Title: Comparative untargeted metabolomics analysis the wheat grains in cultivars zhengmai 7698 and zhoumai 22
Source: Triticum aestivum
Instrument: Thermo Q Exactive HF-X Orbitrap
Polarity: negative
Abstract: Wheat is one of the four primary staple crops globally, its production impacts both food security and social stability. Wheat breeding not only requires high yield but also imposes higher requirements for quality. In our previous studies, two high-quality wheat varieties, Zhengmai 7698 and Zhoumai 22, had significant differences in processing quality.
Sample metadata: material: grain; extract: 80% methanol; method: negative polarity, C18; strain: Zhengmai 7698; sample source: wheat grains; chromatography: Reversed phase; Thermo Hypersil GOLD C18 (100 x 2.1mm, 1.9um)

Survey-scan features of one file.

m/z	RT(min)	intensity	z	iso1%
721.3624	9.02	1.2e6	-	-
415.1453	9.02	1.1e6	-	-
711.2357	9.03	2.4e6	1	30
413.2097	9.03	1.8e6	-	-
1166.4970	9.03	1.6e6	1	66
816.5336	9.03	1.4e6	-	-
489.3067	9.04	5.1e6	-	-
369.2757	9.04	3.9e6	1	25
725.3980	9.04	2.4e6	1	39
429.1537	9.04	1.8e6	-	-
779.2234	9.04	1.5e6	-	-
565.1282	9.04	1.3e6	-	-
557.2734	9.04	1.1e6	-	-
679.3912	9.05	1.9e6	1	43
380.2809	9.05	1.3e6	-	-
443.3013	9.05	1.3e6	-	-
1302.4712	9.05	1.0e6	1	81
336.2543	9.06	1.7e6	-	-
646.8567	9.06	1.3e6	-	-
647.2721	9.06	1.2e6	-	-
385.9386	9.07	2.4e6	-	-
1030.5231	9.08	3.8e6	-	-
297.2434	9.08	2.6e6	1	25
402.2414	9.08	2.5e6	1	26
1098.5098	9.08	2.3e6	-	-
325.2747	9.08	2.2e6	1	22
625.3446	9.10	2.1e6	1	34
588.2533	9.10	1.6e6	-	-
1234.4832	9.10	1.3e6	1	55
656.2412	9.10	1.1e6	-	-
724.8731	9.11	6.4e6	1	16
962.5354	9.11	6.3e6	1	51
579.3385	9.11	2.2e6	1	37
1031.5259	9.11	2.0e6	-	-
578.8688	9.11	1.8e6	-	-
1099.5126	9.11	1.4e6	-	-
363.2154	9.11	1.3e6	-	-
295.2277	9.12	5.4e6	1	20
662.2909	9.12	1.2e6	-	-
466.2937	9.13	7.4e6	1	25
